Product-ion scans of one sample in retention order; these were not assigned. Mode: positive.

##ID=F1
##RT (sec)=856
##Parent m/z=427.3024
#mass,Abundance
90.9772,150
189.0498,37
190.9491,35
226.9503,76
261.0354,45
298.8619,35
298.9686,44
425.2935,48
425.4952,40
427.3020,999
END

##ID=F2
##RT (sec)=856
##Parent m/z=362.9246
#mass,Abundance
90.9766,317
132.9872,204
158.9588,109
226.9500,573
236.0960,113
293.1528,104
296.8671,109
304.1021,143
361.1499,999
361.2887,117
END

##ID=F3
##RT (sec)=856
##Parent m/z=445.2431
#mass,Abundance
90.9767,79
131.0277,52
135.0023,94
140.0664,49
216.9175,108
218.9228,81
297.3188,74
341.1935,74
443.3022,89
445.2379,999
END

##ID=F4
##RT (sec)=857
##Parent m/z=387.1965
#mass,Abundance
90.9764,75
190.9108,48
216.9241,96
219.0703,55
235.2404,43
260.9482,48
339.3443,66
385.2208,89
385.2576,517
387.1972,999
END

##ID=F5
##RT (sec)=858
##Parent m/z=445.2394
#mass,Abundance
80.9451,174
216.9135,65
226.9542,84
236.7437,63
288.9696,45
323.0029,60
399.2371,125
443.2630,65
443.3004,71
445.2437,999
END

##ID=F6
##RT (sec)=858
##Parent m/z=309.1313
#mass,Abundance
80.9367,110
80.9457,110
82.9441,348
138.9081,110
190.8981,142
251.0034,151
268.2947,156
293.1823,124
307.1174,142
309.1315,999
END

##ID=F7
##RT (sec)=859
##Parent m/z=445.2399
#mass,Abundance
80.9465,70
90.9754,72
157.0899,60
158.9641,99
216.9229,154
218.9197,130
399.2291,140
443.2939,165
443.3284,105
445.2380,999
END

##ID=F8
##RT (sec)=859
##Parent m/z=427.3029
#mass,Abundance
90.9757,293
132.9861,56
158.9641,67
175.0169,65
216.9094,69
226.9510,69
304.9709,65
424.9566,60
425.2223,65
427.3051,999
END

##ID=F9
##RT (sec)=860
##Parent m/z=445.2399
#mass,Abundance
80.9463,137
82.9424,69
122.9369,55
133.0855,53
206.8900,82
208.8916,95
209.0170,56
443.2960,74
443.3268,110
445.2408,999
END

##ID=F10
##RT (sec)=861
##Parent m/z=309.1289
#mass,Abundance
80.9446,764
82.9448,970
138.9107,676
140.9051,764
162.9707,676
194.9097,999
208.9178,676
268.3013,823
282.8253,764
307.2206,970
END

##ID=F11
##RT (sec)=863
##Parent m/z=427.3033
#mass,Abundance
90.9761,164
216.9250,59
222.9708,51
223.0880,50
226.9458,72
296.7491,67
358.9554,61
425.2122,74
425.2948,74
427.3019,999
END

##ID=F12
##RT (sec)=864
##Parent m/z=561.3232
#mass,Abundance
226.9424,95
282.2806,169
310.3094,162
473.2945,76
515.3319,90
516.3346,74
559.3845,999
559.4562,160
559.5165,954
561.3254,941
END

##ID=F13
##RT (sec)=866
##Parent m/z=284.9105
#mass,Abundance
90.9765,347
99.1160,132
216.9238,999
225.0381,105
242.2391,110
242.2887,392
279.9057,169
282.9727,146
283.1565,383
283.2125,132
END

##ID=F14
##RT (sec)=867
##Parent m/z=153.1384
#mass,Abundance
110.0595,44
112.0564,30
125.1030,36
133.9738,35
153.1370,999
END

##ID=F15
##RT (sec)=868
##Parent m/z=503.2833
#mass,Abundance
216.9181,60
255.0546,57
300.9732,47
324.0005,55
325.0323,57
378.9943,57
457.2811,76
501.3213,153
501.7712,68
503.2795,999
END

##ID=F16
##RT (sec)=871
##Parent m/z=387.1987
#mass,Abundance
80.9465,85
184.8883,96
216.9228,122
218.9236,116
270.9810,77
320.9580,70
341.1949,107
341.9098,68
385.2578,553
387.1968,999
END

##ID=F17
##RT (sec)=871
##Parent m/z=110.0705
#mass,Abundance
78.9988,139
100.0157,124
106.0155,124
107.0117,124
110.0694,999
END

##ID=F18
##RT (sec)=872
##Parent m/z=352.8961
#mass,Abundance
80.9477,200
90.9758,269
132.9896,106
158.9625,546
216.9272,330
218.9201,290
226.9506,999
310.3596,212
343.7851,139
351.1960,110
END

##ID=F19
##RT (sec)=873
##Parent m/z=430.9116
#mass,Abundance
90.9767,339
113.1005,65
137.1719,63
158.9640,393
219.2013,61
226.9503,999
264.8483,71
428.3181,144
429.2445,88
429.2852,380
END

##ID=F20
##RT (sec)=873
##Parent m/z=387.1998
#mass,Abundance
82.9459,150
90.9748,314
127.9910,91
216.9280,136
218.9177,168
283.1475,238
299.1491,91
320.8567,112
385.2485,447
387.1983,999
END

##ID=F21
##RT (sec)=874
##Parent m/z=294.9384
#mass,Abundance
90.9766,633
97.0964,88
111.1144,88
139.1063,94
158.9624,619
226.8708,68
226.9494,999
248.0696,78
254.2834,71
293.1408,88
END

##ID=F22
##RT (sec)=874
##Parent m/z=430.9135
#mass,Abundance
90.9763,262
135.0000,62
158.9616,232
176.0631,77
190.9045,82
196.8566,62
218.9208,56
226.9513,999
428.3059,277
429.2825,369
END

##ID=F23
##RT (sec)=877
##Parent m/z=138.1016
#mass,Abundance
116.9700,31
138.1015,999
END

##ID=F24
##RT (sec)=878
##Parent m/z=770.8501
#mass,Abundance
90.9764,139
158.9635,380
226.9505,999
362.9244,415
430.9223,360
442.8648,145
498.9023,423
566.8865,177
634.8719,289
702.8768,139
END

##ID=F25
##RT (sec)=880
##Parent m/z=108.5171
#mass,Abundance
86.0044,256
87.0052,353
89.0020,390
96.0097,317
97.0118,804
98.0121,999
106.0126,646
END

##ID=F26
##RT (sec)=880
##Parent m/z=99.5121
#mass,Abundance
74.9335,47
83.9967,30
88.0048,325
90.0076,23
92.9503,38
96.8536,29
96.9010,24
97.0094,999
98.0053,92
END

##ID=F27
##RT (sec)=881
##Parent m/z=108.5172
#mass,Abundance
85.9803,59
87.0051,347
88.9974,45
95.0078,92
96.0093,388
97.0077,162
97.0270,48
98.0132,999
100.0057,45
106.0128,101
END

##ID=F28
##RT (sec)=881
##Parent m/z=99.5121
#mass,Abundance
74.9390,22
78.9969,22
87.0036,79
88.0040,281
89.0018,42
96.0094,145
97.0092,999
98.0078,144
END

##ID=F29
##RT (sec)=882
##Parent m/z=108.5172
#mass,Abundance
77.9971,122
86.0065,195
87.0035,637
90.9048,64
95.0113,189
96.0083,603
97.0120,108
98.0139,999
99.0129,303
104.0117,67
END

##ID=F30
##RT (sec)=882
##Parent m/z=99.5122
#mass,Abundance
77.9965,26
87.0047,249
88.0035,465
88.0226,64
89.0044,48
92.9462,36
95.8680,29
96.0096,258
97.0087,999
98.0088,117
END

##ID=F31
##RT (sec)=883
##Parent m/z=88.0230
#mass,Abundance
78.0004,548
85.9514,431
86.0065,999
END

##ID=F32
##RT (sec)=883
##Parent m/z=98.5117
#mass,Abundance
78.9889,46
86.0075,97
87.0048,999
87.1165,47
88.0066,374
90.9657,43
95.0116,40
96.0086,769
97.0092,532
END

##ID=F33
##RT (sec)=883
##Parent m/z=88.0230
#mass,Abundance
74.9281,500
86.0061,999
END

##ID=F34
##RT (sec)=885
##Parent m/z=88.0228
#mass,Abundance
77.9956,935
86.0057,999
END

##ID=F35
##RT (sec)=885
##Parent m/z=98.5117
#mass,Abundance
77.9986,92
86.0073,50
87.0039,894
88.0013,39
88.9506,21
90.9461,34
95.0118,47
96.0095,999
97.0097,111
END

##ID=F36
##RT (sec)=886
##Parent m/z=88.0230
#mass,Abundance
77.9971,184
78.0883,71
85.0059,141
86.0063,999
END

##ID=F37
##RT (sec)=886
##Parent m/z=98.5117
#mass,Abundance
77.9997,56
86.0065,37
87.0042,999
90.9484,64
95.0117,46
96.0093,716
97.0100,68
END

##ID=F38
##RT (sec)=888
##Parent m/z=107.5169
#mass,Abundance
77.9958,331
86.0064,999
86.0626,151
87.0035,268
95.0122,828
96.0095,322
97.0259,132
97.9502,161
99.0084,175
END

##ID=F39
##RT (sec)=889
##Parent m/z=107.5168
#mass,Abundance
86.0049,577
87.0033,667
88.0235,181
90.9013,121
95.0109,999
96.0080,422
97.0048,155
97.9519,181
98.0120,95
98.9939,125
END

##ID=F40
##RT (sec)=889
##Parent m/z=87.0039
#mass,Abundance
85.0051,230
87.0043,999
END

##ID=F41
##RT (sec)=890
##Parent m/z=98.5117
#mass,Abundance
78.0003,35
86.0062,61
87.0039,852
90.9495,30
95.0121,64
96.0090,999
97.0110,32
END

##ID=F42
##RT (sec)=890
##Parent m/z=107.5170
#mass,Abundance
78.9973,121
86.0055,999
87.0054,297
88.9535,315
95.0108,908
97.0076,151
97.9534,412
98.0146,388
99.0081,157
END

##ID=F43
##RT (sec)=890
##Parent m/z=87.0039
#mass,Abundance
77.0020,953
77.9984,430
87.0037,999
END

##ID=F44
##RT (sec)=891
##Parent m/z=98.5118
#mass,Abundance
77.9989,65
86.0066,90
87.0040,915
90.9490,41
95.0117,96
96.0091,999
END

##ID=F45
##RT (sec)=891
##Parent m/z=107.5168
#mass,Abundance
86.0071,947
87.0028,343
88.0048,172
88.9532,140
89.9508,94
93.0193,73
95.0117,999
97.9504,213
98.0112,349
105.0097,234
END

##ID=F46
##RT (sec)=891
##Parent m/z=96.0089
#mass,Abundance
78.0029,203
85.0071,376
87.0038,999
93.0154,147
94.0150,117
96.0075,661
END

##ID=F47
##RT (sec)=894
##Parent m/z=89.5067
#mass,Abundance
77.9984,59
86.0070,66
87.0042,999
END

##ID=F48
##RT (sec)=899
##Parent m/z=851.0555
#mass,Abundance
245.9347,134
317.9393,132
431.9452,146
543.9590,145
563.9737,147
655.9788,128
675.9857,235
808.0019,999
809.0049,238
851.0591,143
END

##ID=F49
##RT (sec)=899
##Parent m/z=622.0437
#mass,Abundance
247.9170,516
267.9367,999
269.9377,999
289.9441,741
292.9470,500
349.9741,548
436.0005,532
455.9477,516
474.7974,500
566.6802,516
END

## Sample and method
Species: Mus musculus
MS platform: maXis
Study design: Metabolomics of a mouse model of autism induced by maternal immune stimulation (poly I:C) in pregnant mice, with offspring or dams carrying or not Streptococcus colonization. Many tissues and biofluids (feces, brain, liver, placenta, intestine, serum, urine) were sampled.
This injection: treatment: poly I:C, no Streptococcus; material: fluid
Data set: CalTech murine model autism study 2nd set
